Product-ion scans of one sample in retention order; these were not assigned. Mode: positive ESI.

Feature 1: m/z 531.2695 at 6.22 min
{"mz": [100.0877, 107.0855, 119.0592, 119.0850, 120.0870, 129.0570, 135.0743, 136.0885, 137.0742, 155.0839, 177.1513, 189.1248, 229.1600, 263.1349, 279.0833, 281.1323, 287.1409, 340.2342, 380.1528, 397.1934, 415.2226, 482.2755],
 "intensity": [0.07, 0.07, 0.05, 1.00, 0.13, 0.07, 0.18, 0.07, 0.05, 0.06, 0.05, 0.05, 0.07, 0.07, 0.06, 0.08, 0.05, 0.05, 0.06, 0.06, 0.10, 0.05]}

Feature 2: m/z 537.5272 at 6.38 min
{"mz": [125.1025, 281.2916, 282.2776, 283.2775, 299.3092],
 "intensity": [0.05, 0.14, 1.00, 0.32, 0.17]}

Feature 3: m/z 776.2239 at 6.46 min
{"mz": [167.0561, 223.0622, 224.0663, 225.0431, 266.9998, 281.0499, 282.0516, 285.0093, 297.0840, 299.0618, 300.0624, 341.0166, 355.0697, 356.0699, 357.0618, 359.0266, 360.0259, 361.0239, 371.1013, 372.1060, 429.0892, 445.1124],
 "intensity": [0.07, 0.29, 0.08, 0.13, 0.10, 0.18, 0.11, 0.12, 0.17, 0.52, 0.11, 0.18, 1.00, 0.29, 0.17, 0.24, 0.10, 0.13, 0.40, 0.09, 0.24, 0.08]}

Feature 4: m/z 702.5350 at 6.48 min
{"mz": [133.0876, 177.1106, 223.0652, 225.0444, 281.0521, 285.0089, 297.0780, 299.0627, 300.0600, 341.0169, 355.0701, 356.0698, 357.0700, 359.0273, 371.0975, 372.1076, 373.0993, 429.0859, 430.0870, 445.1166, 503.3120, 702.5421],
 "intensity": [0.37, 0.13, 0.49, 0.22, 0.16, 0.23, 0.12, 0.43, 0.12, 0.16, 1.00, 0.37, 0.27, 0.39, 0.26, 0.12, 0.12, 0.26, 0.12, 0.10, 0.16, 0.11]}

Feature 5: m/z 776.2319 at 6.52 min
{"mz": [149.0459, 167.0562, 223.0633, 225.0469, 281.0506, 285.0110, 297.0841, 299.0596, 300.0653, 301.0557, 341.0173, 355.0703, 356.0704, 357.0679, 359.0279, 360.0343, 371.1014, 372.1012, 373.0896, 429.0904, 430.0845, 445.1146],
 "intensity": [0.10, 0.10, 0.29, 0.15, 0.15, 0.26, 0.12, 0.37, 0.11, 0.08, 0.21, 1.00, 0.36, 0.28, 0.42, 0.14, 0.30, 0.12, 0.11, 0.38, 0.17, 0.15]}

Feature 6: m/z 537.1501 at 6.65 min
{"mz": [207.0290, 223.0663, 225.0506, 281.2955, 282.2798, 283.2823, 299.0655, 299.3062, 300.3078, 355.0717],
 "intensity": [0.05, 0.05, 0.05, 0.16, 1.00, 0.20, 0.09, 0.14, 0.06, 0.08]}

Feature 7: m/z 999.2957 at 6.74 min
{"mz": [223.0639, 239.0974, 281.0523, 282.0513, 285.0147, 297.0829, 298.0801, 299.0620, 300.0642, 341.0174, 355.0696, 356.0739, 357.0695, 359.0248, 361.0256, 371.0990, 372.1036, 373.0936, 429.0910, 430.0848, 446.1163, 503.1026],
 "intensity": [0.13, 0.07, 0.14, 0.06, 0.06, 0.12, 0.06, 0.20, 0.12, 0.09, 1.00, 0.21, 0.14, 0.13, 0.13, 0.42, 0.12, 0.07, 0.25, 0.14, 0.06, 0.12]}

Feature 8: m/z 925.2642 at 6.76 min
{"mz": [223.0637, 225.0441, 281.0540, 285.0103, 297.0767, 299.0594, 300.0614, 341.0212, 355.0699, 356.0707, 357.0678, 359.0305, 360.0359, 361.0254, 371.1033, 372.1015, 373.0887, 429.0871, 430.0910, 431.0817, 445.0973, 445.1278],
 "intensity": [0.19, 0.08, 0.11, 0.12, 0.08, 0.33, 0.07, 0.09, 1.00, 0.34, 0.19, 0.34, 0.14, 0.06, 0.33, 0.14, 0.12, 0.33, 0.15, 0.06, 0.09, 0.10]}

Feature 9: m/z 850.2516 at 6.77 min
{"mz": [221.0869, 223.0621, 224.0704, 281.0522, 284.9843, 285.0137, 299.0611, 301.0707, 342.0191, 355.0740, 356.0764, 357.0629, 359.0312, 360.0255, 371.1051, 372.1106, 373.1043, 415.0400, 429.1046, 430.0791, 445.1221, 447.1288],
 "intensity": [0.09, 0.12, 0.13, 0.11, 0.19, 0.15, 0.29, 0.08, 0.08, 1.00, 0.32, 0.12, 0.57, 0.09, 0.45, 0.11, 0.14, 0.15, 0.24, 0.10, 0.13, 0.10]}

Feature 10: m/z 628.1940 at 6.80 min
{"mz": [167.0564, 207.0330, 223.0636, 224.0643, 225.0439, 226.0435, 266.9999, 281.0510, 285.0090, 286.0106, 299.0611, 300.0638, 341.0181, 342.0173, 355.0689, 356.0704, 357.0669, 359.0281, 360.0268, 371.1008, 372.1017, 429.0863],
 "intensity": [0.07, 0.09, 0.47, 0.10, 0.23, 0.07, 0.17, 0.19, 0.42, 0.10, 0.45, 0.11, 0.10, 0.06, 1.00, 0.36, 0.17, 0.22, 0.06, 0.16, 0.06, 0.08]}

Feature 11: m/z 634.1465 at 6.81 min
{"mz": [167.0584, 223.0644, 224.0648, 225.0576, 226.0464, 227.0391, 268.9985, 285.0082, 286.0081, 287.0096, 288.0019, 299.0616, 300.0631, 301.0568, 302.0598, 355.0698, 356.0723, 357.0651, 358.0744, 359.0685, 361.0172, 634.1487],
 "intensity": [0.12, 0.35, 0.30, 0.41, 0.14, 0.14, 0.28, 0.15, 0.18, 0.23, 0.18, 0.21, 0.22, 0.25, 0.13, 0.24, 0.44, 0.59, 0.43, 0.27, 0.18, 1.00]}

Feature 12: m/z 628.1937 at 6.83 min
{"mz": [167.0544, 223.0633, 224.0636, 225.0428, 226.0422, 266.9992, 281.0480, 285.0100, 286.0083, 299.0608, 300.0605, 301.0634, 341.0177, 355.0687, 356.0701, 357.0665, 359.0293, 360.0244, 371.1010, 372.0957, 373.0816, 429.0894],
 "intensity": [0.09, 0.61, 0.14, 0.35, 0.08, 0.19, 0.26, 0.42, 0.07, 0.55, 0.14, 0.09, 0.17, 1.00, 0.38, 0.22, 0.24, 0.09, 0.18, 0.07, 0.09, 0.08]}

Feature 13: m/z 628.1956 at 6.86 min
{"mz": [167.0558, 223.0622, 224.0646, 225.0448, 266.9998, 267.9948, 281.0490, 285.0089, 286.0110, 297.0800, 299.0613, 301.0598, 341.0201, 342.0164, 355.0684, 356.0689, 357.0662, 359.0291, 360.0308, 371.1002, 372.1038, 429.0911],
 "intensity": [0.12, 0.55, 0.09, 0.33, 0.19, 0.09, 0.32, 0.28, 0.10, 0.09, 0.44, 0.11, 0.15, 0.08, 1.00, 0.30, 0.12, 0.27, 0.10, 0.18, 0.10, 0.11]}

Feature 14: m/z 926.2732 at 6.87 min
{"mz": [223.0628, 225.0429, 281.0498, 285.0065, 287.0109, 299.0628, 300.0634, 341.0134, 355.0691, 356.0686, 357.0727, 359.0300, 360.0262, 361.0266, 371.1003, 372.1046, 373.0858, 415.0317, 429.0938, 430.0883, 431.0886, 445.1127],
 "intensity": [0.13, 0.12, 0.16, 0.13, 0.06, 0.34, 0.11, 0.11, 1.00, 0.40, 0.28, 0.32, 0.10, 0.07, 0.38, 0.19, 0.19, 0.08, 0.35, 0.11, 0.08, 0.12]}

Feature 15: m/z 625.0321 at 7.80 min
{"mz": [477.9913, 540.0093, 622.0305, 623.0346],
 "intensity": [0.05, 0.12, 1.00, 0.32]}

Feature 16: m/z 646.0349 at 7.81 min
{"mz": [232.8518, 233.9382, 247.0538, 262.9093, 263.0075, 275.8997, 299.9462, 316.9306, 345.9751, 455.1311, 500.9727, 545.2997, 622.0182, 644.0024],
 "intensity": [0.05, 0.05, 0.05, 0.06, 0.05, 0.06, 0.06, 0.06, 0.06, 0.05, 0.05, 0.06, 0.08, 1.00]}

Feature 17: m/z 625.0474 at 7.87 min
{"mz": [477.9879, 540.0048, 622.0273, 623.0304],
 "intensity": [0.06, 0.13, 1.00, 0.32]}

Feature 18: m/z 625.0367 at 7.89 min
{"mz": [477.9909, 540.0057, 622.0281, 623.0304],
 "intensity": [0.05, 0.11, 1.00, 0.32]}

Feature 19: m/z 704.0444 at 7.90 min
{"mz": [176.0670, 298.9584, 304.7842, 313.9565, 343.9370, 420.8910, 482.7671, 491.9757, 523.7271, 535.6846, 560.0219, 572.2571, 602.0269, 602.0836, 622.0190, 622.0855, 644.0116, 645.0181, 646.0006],
 "intensity": [0.05, 0.05, 0.05, 0.05, 0.06, 0.05, 0.06, 0.07, 0.06, 0.06, 0.07, 0.07, 0.13, 0.06, 0.07, 0.06, 1.00, 0.17, 0.09]}

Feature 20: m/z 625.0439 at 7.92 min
{"mz": [477.9879, 540.0057, 622.0278, 623.0330],
 "intensity": [0.05, 0.12, 1.00, 0.30]}

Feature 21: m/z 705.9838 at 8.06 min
{"mz": [254.0159, 402.0293, 432.8422, 460.9675, 546.8524, 601.9966, 622.0375, 636.4623, 644.0130, 645.0093, 645.1579, 646.0300, 673.3555, 687.0126, 704.2410, 705.9765],
 "intensity": [0.07, 0.05, 0.07, 0.06, 0.07, 0.08, 0.12, 0.06, 1.00, 0.22, 0.05, 0.08, 0.05, 0.06, 0.05, 0.07]}

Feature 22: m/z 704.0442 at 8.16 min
{"mz": [86.0987, 280.0909, 282.0832, 362.9232, 421.0405, 438.8455, 445.9651, 482.8722, 554.1435, 602.0341, 644.0129, 645.0074, 679.9821],
 "intensity": [0.06, 0.05, 0.05, 0.07, 0.05, 0.07, 0.05, 0.05, 0.05, 0.06, 1.00, 0.15, 0.05]}

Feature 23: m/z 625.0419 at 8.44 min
{"mz": [477.9908, 540.0067, 558.0167, 622.0286, 623.0318],
 "intensity": [0.05, 0.11, 0.04, 1.00, 0.29]}

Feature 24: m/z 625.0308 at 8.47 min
{"mz": [477.9905, 540.0055, 558.0164, 622.0306, 623.0336],
 "intensity": [0.06, 0.13, 0.04, 1.00, 0.32]}

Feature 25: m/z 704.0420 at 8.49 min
{"mz": [308.8586, 418.0312, 420.8940, 425.0369, 475.9349, 549.0472, 644.0102, 644.9697, 645.0217, 646.0158],
 "intensity": [0.05, 0.04, 0.06, 0.05, 0.05, 0.05, 1.00, 0.08, 0.25, 0.08]}

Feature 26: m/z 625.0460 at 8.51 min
{"mz": [475.9953, 477.9902, 540.0074, 558.0201, 622.0291, 623.0317],
 "intensity": [0.04, 0.06, 0.14, 0.05, 1.00, 0.32]}

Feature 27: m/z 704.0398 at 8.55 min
{"mz": [216.9941, 436.9170, 474.8668, 511.9561, 602.0219, 632.8874, 644.0091, 644.2090, 645.0189, 646.0316],
 "intensity": [0.06, 0.05, 0.04, 0.04, 0.08, 0.04, 1.00, 0.04, 0.12, 0.06]}

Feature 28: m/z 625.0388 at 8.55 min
{"mz": [477.9908, 540.0089, 558.0201, 622.0309, 623.0332],
 "intensity": [0.05, 0.14, 0.04, 1.00, 0.31]}

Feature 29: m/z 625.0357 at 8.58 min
{"mz": [477.9897, 540.0046, 558.0140, 622.0292, 623.0320],
 "intensity": [0.05, 0.12, 0.04, 1.00, 0.33]}

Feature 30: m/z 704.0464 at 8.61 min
{"mz": [360.0407, 374.9127, 388.9790, 390.7453, 418.9057, 427.1332, 466.7530, 497.1244, 602.0193, 616.8743, 622.0331, 644.0110, 645.0135, 646.0137, 672.6025],
 "intensity": [0.06, 0.07, 0.07, 0.07, 0.07, 0.07, 0.06, 0.08, 0.10, 0.06, 0.06, 1.00, 0.23, 0.07, 0.06]}

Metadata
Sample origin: Staphylococcus aureus
Mass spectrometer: impact
Study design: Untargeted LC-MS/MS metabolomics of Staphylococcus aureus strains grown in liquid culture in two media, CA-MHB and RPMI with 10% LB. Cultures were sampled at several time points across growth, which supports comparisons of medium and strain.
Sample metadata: method: positive polarity, MS2; strain: D712; medium: RPMI + 10% LB; time: 3.00 h
Project: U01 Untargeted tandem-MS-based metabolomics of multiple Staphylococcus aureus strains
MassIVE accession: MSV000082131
